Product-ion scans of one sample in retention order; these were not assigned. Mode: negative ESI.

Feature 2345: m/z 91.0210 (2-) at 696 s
"mass/charge","rel. int."
"59.966","96"
"74.990","999"
"75.961","46"
"91.021","165"
"93.000","712"

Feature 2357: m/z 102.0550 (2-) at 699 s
"mass/charge","rel. int."
"69.187","18"
"74.993","20"
"75.231","20"
"77.944","18"
"78.474","28"
"78.538","18"
"82.651","22"
"94.071","19"
"102.055","999"

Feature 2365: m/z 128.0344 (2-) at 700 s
"mass/charge","rel. int."
"54.128","7"
"74.524","7"
"77.772","9"
"77.799","12"
"77.816","8"
"77.875","7"
"81.294","10"
"82.029","30"
"85.031","11"
"93.320","9"
"97.927","8"
"107.882","9"
"113.996","7"
"128.035","999"

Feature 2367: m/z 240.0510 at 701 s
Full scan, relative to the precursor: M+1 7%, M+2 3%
"mass/charge","rel. int."
"66.034","149"
"71.013","40"
"94.029","327"
"115.003","215"
"124.040","999"
"240.052","195"

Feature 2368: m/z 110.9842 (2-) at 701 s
"mass/charge","rel. int."
"78.958","999"
"110.984","45"

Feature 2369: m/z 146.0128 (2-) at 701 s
"mass/charge","rel. int."
"102.055","999"
"128.035","623"

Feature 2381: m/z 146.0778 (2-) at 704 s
"mass/charge","rel. int."
"102.055","999"
"128.035","610"

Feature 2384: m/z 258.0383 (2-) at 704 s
"mass/charge","rel. int."
"78.958","101"
"102.055","132"
"128.035","101"
"146.045","999"

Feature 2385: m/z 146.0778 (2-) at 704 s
"mass/charge","rel. int."
"102.055","999"
"128.034","618"

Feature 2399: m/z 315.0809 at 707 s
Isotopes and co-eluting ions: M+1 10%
"mass/charge","rel. int."
"102.055","175"
"128.034","93"
"146.045","999"
"168.028","276"
"297.145","46"
"315.081","376"

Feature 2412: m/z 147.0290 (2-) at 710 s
"mass/charge","rel. int."
"71.013","71"
"75.008","629"
"89.023","483"
"102.055","253"
"103.039","302"
"103.059","999"
"115.003","52"
"129.038","785"
"147.029","419"

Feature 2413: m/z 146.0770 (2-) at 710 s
"mass/charge","rel. int."
"102.055","999"
"128.035","639"

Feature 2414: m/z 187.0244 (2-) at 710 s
"mass/charge","rel. int."
"99.044","299"
"115.039","60"
"125.024","999"
"142.050","64"
"143.035","145"
"143.054","439"
"145.097","55"
"187.024","361"

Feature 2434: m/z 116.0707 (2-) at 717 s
"mass/charge","rel. int."
"71.861","14"
"74.817","14"
"77.794","14"
"78.105","18"
"78.171","13"
"78.212","14"
"78.246","16"
"78.273","22"
"85.366","16"
"85.512","15"
"86.368","17"
"96.229","14"
"116.071","999"
"121.792","19"

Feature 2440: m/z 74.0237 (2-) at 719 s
"mass/charge","rel. int."
"74.024","999"

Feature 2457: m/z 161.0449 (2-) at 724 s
"mass/charge","rel. int."
"59.013","153"
"71.013","76"
"71.049","179"
"73.028","67"
"85.028","50"
"97.028","40"
"99.044","452"
"101.023","462"
"113.024","28"
"115.039","83"
"117.055","279"
"131.034","44"
"143.034","503"
"161.045","999"

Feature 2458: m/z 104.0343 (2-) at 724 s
"mass/charge","rel. int."
"72.008","727"
"74.024","999"
"104.034","570"

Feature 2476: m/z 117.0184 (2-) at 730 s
"mass/charge","rel. int."
"73.028","999"
"99.008","100"
"117.018","260"

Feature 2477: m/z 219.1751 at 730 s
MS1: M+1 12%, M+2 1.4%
"mass/charge","rel. int."
"58.939","6"
"77.947","6"
"159.079","6"
"219.176","999"

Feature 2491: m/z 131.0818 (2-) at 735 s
"mass/charge","rel. int."
"54.131","10"
"77.565","10"
"77.586","10"
"77.803","12"
"77.949","10"
"84.772","14"
"84.791","13"
"84.894","11"
"85.065","19"
"87.044","85"
"88.761","10"
"97.661","13"
"107.890","10"
"131.082","999"

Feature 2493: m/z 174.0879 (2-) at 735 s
"mass/charge","rel. int."
"131.082","999"

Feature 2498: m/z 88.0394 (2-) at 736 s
"mass/charge","rel. int."
"56.552","12"
"58.937","18"
"70.698","11"
"74.663","12"
"74.720","14"
"77.930","12"
"77.941","15"
"77.946","17"
"81.437","12"
"85.194","16"
"86.365","17"
"88.039","999"
"96.230","15"
"98.992","12"

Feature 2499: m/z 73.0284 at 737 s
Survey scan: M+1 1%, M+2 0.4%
"mass/charge","rel. int."
"58.932","8"
"66.097","8"
"73.028","999"

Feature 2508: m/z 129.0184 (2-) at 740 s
"mass/charge","rel. int."
"85.029","999"
"101.023","417"
"129.019","614"

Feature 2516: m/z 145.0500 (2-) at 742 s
"mass/charge","rel. int."
"81.034","243"
"83.049","999"
"101.060","986"
"133.923","50"
"145.050","846"

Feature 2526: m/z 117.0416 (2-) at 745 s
"mass/charge","rel. int."
"73.029","999"
"99.008","107"

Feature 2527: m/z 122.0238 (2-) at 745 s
"mass/charge","rel. int."
"57.961","84"
"74.368","82"
"77.491","92"
"78.034","175"
"81.038","85"
"81.125","108"
"86.366","100"
"88.851","94"
"93.023","90"
"94.029","577"
"107.745","85"
"107.885","103"
"122.024","999"
"134.028","107"

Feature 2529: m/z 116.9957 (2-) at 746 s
"mass/charge","rel. int."
"73.029","999"
"99.008","105"

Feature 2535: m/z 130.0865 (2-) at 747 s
"mass/charge","rel. int."
"70.697","13"
"71.758","13"
"74.844","13"
"74.903","16"
"77.943","17"
"77.980","13"
"78.170","15"
"78.202","13"
"81.684","15"
"85.335","14"
"85.440","14"
"86.032","23"
"107.880","18"
"130.087","999"

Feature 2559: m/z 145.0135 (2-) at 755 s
"mass/charge","rel. int."
"54.128","64"
"73.028","72"
"78.326","60"
"78.331","58"
"81.033","155"
"81.848","71"
"81.876","67"
"83.049","999"
"85.608","74"
"86.365","57"
"101.023","962"
"101.060","850"
"145.013","81"
"156.185","75"

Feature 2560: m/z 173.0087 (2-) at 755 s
"mass/charge","rel. int."
"85.029","132"
"111.008","999"
"154.947","67"
"154.998","251"
"173.009","233"

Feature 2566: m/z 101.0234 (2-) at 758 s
"mass/charge","rel. int."
"56.995","999"
"60.992","575"
"73.028","118"
"74.871","98"
"74.879","96"
"78.161","98"
"78.170","107"
"78.174","89"
"81.674","113"
"85.377","90"
"86.372","88"
"93.678","92"
"101.023","342"
"107.890","105"

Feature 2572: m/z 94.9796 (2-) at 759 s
"mass/charge","rel. int."
"76.969","999"
"94.980","427"

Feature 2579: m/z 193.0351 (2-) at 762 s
"mass/charge","rel. int."
"59.013","772"
"71.013","592"
"72.992","984"
"73.028","198"
"75.008","96"
"85.028","426"
"89.024","304"
"101.023","322"
"103.003","231"
"113.024","999"
"131.034","221"
"133.013","128"
"155.961","71"
"193.035","611"

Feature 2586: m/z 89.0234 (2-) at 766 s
"mass/charge","rel. int."
"58.940","11"
"59.013","17"
"64.421","11"
"70.703","11"
"71.012","22"
"71.605","11"
"71.663","11"
"74.735","12"
"77.988","13"
"78.401","12"
"87.007","19"
"89.023","999"
"93.490","11"
"101.505","14"

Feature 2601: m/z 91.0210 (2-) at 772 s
"mass/charge","rel. int."
"59.966","103"
"74.990","999"
"75.961","45"
"91.021","164"
"93.000","697"

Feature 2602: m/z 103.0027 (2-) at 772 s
"mass/charge","rel. int."
"59.013","999"

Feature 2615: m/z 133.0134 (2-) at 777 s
"mass/charge","rel. int."
"71.013","463"
"72.992","110"
"89.023","59"
"115.003","999"
"133.014","480"

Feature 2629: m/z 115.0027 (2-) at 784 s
"mass/charge","rel. int."
"58.937","48"
"71.013","999"
"74.791","46"
"75.034","54"
"78.146","47"
"78.184","47"
"78.216","49"
"78.308","51"
"81.651","54"
"81.829","57"
"85.558","50"
"107.883","48"
"115.003","146"
"133.826","61"

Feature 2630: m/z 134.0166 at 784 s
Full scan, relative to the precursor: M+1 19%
"mass/charge","rel. int."
"71.013","104"
"72.016","339"
"116.006","999"
"134.017","395"

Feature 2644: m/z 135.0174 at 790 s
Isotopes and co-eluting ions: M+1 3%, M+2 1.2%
"mass/charge","rel. int."
"58.942","53"
"71.013","337"
"72.992","52"
"73.017","226"
"74.996","47"
"77.951","46"
"104.107","41"
"115.003","251"
"117.007","999"
"135.018","657"

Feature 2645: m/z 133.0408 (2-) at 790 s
"mass/charge","rel. int."
"71.013","453"
"72.992","116"
"89.023","62"
"115.003","999"

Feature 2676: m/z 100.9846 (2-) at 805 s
"mass/charge","rel. int."
"56.995","999"
"60.992","482"
"74.744","53"
"77.740","43"
"77.947","48"
"78.018","45"
"78.137","46"
"81.519","45"
"81.526","42"
"81.701","41"
"98.103","41"
"107.883","41"
"107.890","42"
"117.503","43"

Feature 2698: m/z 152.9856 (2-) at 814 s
"mass/charge","rel. int."
"71.013","118"
"80.964","999"
"152.986","843"

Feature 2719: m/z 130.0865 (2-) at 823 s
"mass/charge","rel. int."
"71.689","15"
"71.756","21"
"71.765","17"
"74.835","15"
"77.948","23"
"78.045","15"
"78.125","17"
"78.130","25"
"85.387","22"
"86.372","17"
"89.522","16"
"130.087","999"
"133.749","27"
"138.576","18"

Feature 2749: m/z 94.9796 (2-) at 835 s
"mass/charge","rel. int."
"76.969","999"
"94.980","412"

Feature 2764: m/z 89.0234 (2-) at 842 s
"mass/charge","rel. int."
"59.013","17"
"71.013","45"
"71.359","14"
"71.429","13"
"71.433","13"
"77.576","12"
"77.754","16"
"77.785","12"
"77.798","14"
"77.810","13"
"77.946","16"
"87.007","19"
"89.023","999"
"93.280","12"

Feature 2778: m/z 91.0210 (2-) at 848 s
"mass/charge","rel. int."
"59.966","124"
"74.990","999"
"75.961","56"
"91.021","175"
"93.000","713"

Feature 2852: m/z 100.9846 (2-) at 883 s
"mass/charge","rel. int."
"56.995","999"
"60.992","548"
"68.804","56"
"71.699","60"
"71.732","51"
"74.786","57"
"78.027","52"
"78.072","57"
"78.109","55"
"85.282","55"
"85.328","51"
"85.334","60"
"89.341","53"
"89.347","53"

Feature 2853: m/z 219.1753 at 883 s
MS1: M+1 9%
"mass/charge","rel. int."
"77.947","7"
"107.883","9"
"133.065","5"
"155.895","8"
"184.186","8"
"219.176","999"

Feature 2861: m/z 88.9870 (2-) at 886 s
"mass/charge","rel. int."
"52.438","43"
"56.260","42"
"58.938","41"
"59.282","41"
"60.992","999"
"71.013","79"
"77.470","53"
"77.648","50"
"77.742","46"
"87.008","60"
"88.987","627"
"96.226","55"
"107.879","57"

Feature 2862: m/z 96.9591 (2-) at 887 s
"mass/charge","rel. int."
"76.969","12"
"77.863","5"
"78.958","81"
"78.966","42"
"79.956","93"
"86.369","6"
"96.959","999"

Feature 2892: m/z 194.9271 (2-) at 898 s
"mass/charge","rel. int."
"96.959","999"

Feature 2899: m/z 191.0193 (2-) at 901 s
"mass/charge","rel. int."
"57.034","43"
"85.028","183"
"87.008","303"
"111.008","999"
"129.018","84"
"191.020","321"

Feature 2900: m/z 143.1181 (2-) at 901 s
"mass/charge","rel. int."
"54.131","42"
"58.029","293"
"58.939","39"
"71.198","41"
"74.098","35"
"77.406","37"
"84.715","37"
"96.231","39"
"107.887","38"
"121.796","38"
"126.091","126"
"133.899","53"
"143.118","999"
"156.178","37"

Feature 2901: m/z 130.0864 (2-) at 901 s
"mass/charge","rel. int."
"71.733","18"
"74.635","19"
"75.716","18"
"77.950","25"
"78.042","19"
"78.123","17"
"81.366","18"
"85.257","17"
"86.373","18"
"96.231","24"
"121.798","17"
"130.087","999"
"133.586","31"
"136.456","19"

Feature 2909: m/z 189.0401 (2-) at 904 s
"mass/charge","rel. int."
"71.013","43"
"83.049","78"
"99.008","118"
"101.060","294"
"111.008","63"
"127.039","580"
"145.050","111"
"171.030","999"
"189.040","838"

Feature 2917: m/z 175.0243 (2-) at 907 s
"mass/charge","rel. int."
"69.034","148"
"87.044","163"
"113.024","94"
"131.034","67"
"157.014","999"
"175.025","204"

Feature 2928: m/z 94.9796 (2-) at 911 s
"mass/charge","rel. int."
"76.969","999"
"94.980","417"

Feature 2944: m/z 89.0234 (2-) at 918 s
"mass/charge","rel. int."
"58.935","12"
"59.013","12"
"71.013","15"
"77.674","11"
"77.941","11"
"81.177","11"
"84.661","12"
"84.814","11"
"84.843","11"
"84.868","11"
"87.007","16"
"89.023","999"
"96.226","15"
"107.882","16"

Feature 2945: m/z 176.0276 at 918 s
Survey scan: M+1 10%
"mass/charge","rel. int."
"69.033","41"
"70.037","89"
"87.044","50"
"88.048","96"
"114.027","73"
"132.038","51"
"158.017","999"
"176.028","201"

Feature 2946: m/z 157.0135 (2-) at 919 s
"mass/charge","rel. int."
"69.034","999"
"71.013","128"
"90.970","127"
"113.024","279"
"157.014","463"

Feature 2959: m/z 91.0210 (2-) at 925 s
"mass/charge","rel. int."
"59.966","100"
"74.990","999"
"75.961","52"
"91.021","180"
"93.000","660"

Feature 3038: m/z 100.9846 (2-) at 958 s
"mass/charge","rel. int."
"56.995","999"
"60.992","559"
"68.804","49"
"71.793","43"
"73.028","64"
"78.174","51"
"78.179","48"
"78.222","44"
"78.258","42"
"85.570","53"
"89.627","41"
"96.242","49"
"107.901","46"

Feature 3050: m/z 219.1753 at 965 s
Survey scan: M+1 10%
"mass/charge","rel. int."
"58.944","6"
"77.952","8"
"77.973","6"
"78.056","6"
"78.072","6"
"78.085","5"
"107.890","8"
"133.065","8"
"155.987","19"
"208.789","5"
"219.176","999"

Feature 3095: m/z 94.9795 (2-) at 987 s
"mass/charge","rel. int."
"76.969","999"
"94.980","435"

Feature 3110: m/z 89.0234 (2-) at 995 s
"mass/charge","rel. int."
"58.944","10"
"59.013","13"
"71.013","14"
"71.547","10"
"77.813","11"
"77.852","10"
"77.899","14"
"77.952","19"
"86.375","13"
"87.008","12"
"89.023","999"
"96.234","11"
"101.432","13"
"107.890","10"

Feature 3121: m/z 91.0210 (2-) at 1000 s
"mass/charge","rel. int."
"59.966","126"
"74.990","999"
"91.021","178"
"93.000","687"

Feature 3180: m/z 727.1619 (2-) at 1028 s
"mass/charge","rel. int."
"79.956","49"
"80.964","31"
"96.959","490"
"484.082","32"
"727.163","999"

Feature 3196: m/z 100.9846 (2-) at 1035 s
"mass/charge","rel. int."
"56.995","999"
"58.937","46"
"60.992","549"
"65.516","48"
"70.696","42"
"71.538","47"
"71.655","47"
"71.726","42"
"74.595","43"
"74.739","52"
"78.027","54"
"85.282","63"
"86.364","49"

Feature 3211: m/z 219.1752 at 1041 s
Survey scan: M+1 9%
"mass/charge","rel. int."
"58.942","6"
"77.949","6"
"81.069","5"
"84.922","6"
"85.068","5"
"85.114","6"
"87.942","6"
"88.917","6"
"148.958","6"
"156.855","6"
"160.862","5"
"219.175","999"

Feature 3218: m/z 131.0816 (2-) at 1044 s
"mass/charge","rel. int."
"54.130","17"
"58.938","14"
"58.941","15"
"70.699","18"
"74.834","14"
"77.761","18"
"77.948","26"
"77.995","16"
"85.155","21"
"93.518","15"
"103.421","17"
"121.793","16"
"131.082","999"
"133.682","20"

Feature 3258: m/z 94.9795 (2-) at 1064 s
"mass/charge","rel. int."
"76.969","999"
"94.980","390"

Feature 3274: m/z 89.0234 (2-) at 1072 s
"mass/charge","rel. int."
"65.813","10"
"68.434","16"
"71.012","31"
"71.351","12"
"71.356","15"
"71.360","11"
"74.379","12"
"74.447","11"
"77.689","12"
"77.759","11"
"77.945","13"
"89.023","999"
"97.607","10"
"107.880","12"

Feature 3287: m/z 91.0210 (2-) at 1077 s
"mass/charge","rel. int."
"59.966","122"
"74.990","999"
"75.961","53"
"91.021","188"
"93.000","723"

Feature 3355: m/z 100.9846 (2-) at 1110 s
"mass/charge","rel. int."
"56.995","999"
"58.933","46"
"60.992","550"
"71.580","50"
"71.641","56"
"74.118","43"
"74.657","58"
"74.661","48"
"74.741","42"
"77.943","43"
"81.440","48"
"81.514","42"
"85.268","43"
"89.190","42"

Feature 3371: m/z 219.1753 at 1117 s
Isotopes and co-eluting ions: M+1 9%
"mass/charge","rel. int."
"66.055","6"
"77.949","7"
"77.971","8"
"77.980","5"
"78.023","5"
"78.088","7"
"78.093","8"
"103.080","6"
"107.876","7"
"156.053","11"
"219.176","999"

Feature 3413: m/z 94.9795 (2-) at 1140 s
"mass/charge","rel. int."
"76.969","999"
"94.980","434"

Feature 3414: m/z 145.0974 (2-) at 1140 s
"mass/charge","rel. int."
"71.683","14"
"74.716","17"
"74.766","15"
"78.020","13"
"78.052","19"
"81.561","13"
"83.049","17"
"85.311","13"
"86.370","13"
"101.060","47"
"121.793","12"
"133.726","13"
"145.098","999"
"155.976","18"

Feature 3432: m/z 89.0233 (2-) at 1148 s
"mass/charge","rel. int."
"68.731","11"
"71.012","35"
"71.512","9"
"71.624","9"
"74.557","11"
"74.636","10"
"77.739","9"
"77.931","10"
"77.991","14"
"85.096","11"
"85.218","11"
"87.008","32"
"89.023","999"
"108.343","9"

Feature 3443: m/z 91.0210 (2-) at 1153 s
"mass/charge","rel. int."
"59.966","113"
"74.990","999"
"75.961","44"
"91.021","180"
"93.000","734"

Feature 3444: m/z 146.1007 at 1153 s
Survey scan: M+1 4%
"mass/charge","rel. int."
"58.936","19"
"77.944","16"
"78.104","15"
"89.003","14"
"143.045","15"
"146.102","999"

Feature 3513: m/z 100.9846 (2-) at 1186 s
"mass/charge","rel. int."
"56.995","999"
"60.992","543"
"71.182","57"
"73.028","46"
"74.236","41"
"74.267","47"
"74.293","49"
"74.377","51"
"77.524","44"
"77.584","66"
"77.642","52"
"81.131","47"
"97.570","40"

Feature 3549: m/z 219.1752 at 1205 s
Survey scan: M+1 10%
"mass/charge","rel. int."
"77.920","6"
"77.947","7"
"77.954","6"
"77.972","6"
"78.034","6"
"107.890","10"
"155.964","7"
"155.977","7"
"219.176","999"

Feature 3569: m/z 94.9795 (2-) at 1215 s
"mass/charge","rel. int."
"76.969","999"
"94.980","417"

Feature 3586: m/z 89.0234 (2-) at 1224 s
"mass/charge","rel. int."
"58.943","10"
"70.890","10"
"71.013","26"
"71.330","10"
"71.472","18"
"71.476","13"
"74.550","10"
"77.817","13"
"77.822","10"
"77.826","11"
"87.008","13"
"89.023","999"
"96.238","13"
"107.889","10"

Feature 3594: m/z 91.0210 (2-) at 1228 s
"mass/charge","rel. int."
"59.966","111"
"74.990","999"
"75.961","47"
"91.021","159"
"93.000","683"

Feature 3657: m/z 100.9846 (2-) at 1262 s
"mass/charge","rel. int."
"56.995","999"
"60.992","544"
"74.675","41"
"77.758","56"
"77.878","42"
"77.946","61"
"85.058","42"
"86.367","50"
"89.126","43"
"96.229","48"
"107.883","47"

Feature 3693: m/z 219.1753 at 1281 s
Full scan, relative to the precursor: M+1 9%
"mass/charge","rel. int."
"77.896","5"
"77.907","12"
"77.912","7"
"77.950","10"
"77.954","7"
"107.888","6"
"155.950","6"
"155.964","8"
"219.176","999"

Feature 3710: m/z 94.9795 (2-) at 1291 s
"mass/charge","rel. int."
"76.969","999"
"94.980","414"

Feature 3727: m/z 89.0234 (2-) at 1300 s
"mass/charge","rel. int."
"58.935","11"
"59.013","10"
"71.013","36"
"71.305","10"
"71.374","11"
"71.378","9"
"74.445","10"
"77.735","9"
"81.205","10"
"84.990","11"
"86.360","10"
"87.007","12"
"89.023","999"
"107.879","11"

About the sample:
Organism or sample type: Homo sapiens
Instrument: Thermo Q Exactive HF hybrid Orbitrap
Study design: Global polar stool metabolomics in children at high risk of peanut allergy, comparing those who developed peanut allergy with those who stayed tolerant. Stool was sampled in infancy and again in mid-childhood from the same children.
Clinical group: not peanut allergic (tolerant)
Material: feces
Run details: allergic infant: Tolerant 8 yrs; chromatography: HILIC; SeQuant ZIC-pHILIC (150 x 2.1 mm,5um)
Data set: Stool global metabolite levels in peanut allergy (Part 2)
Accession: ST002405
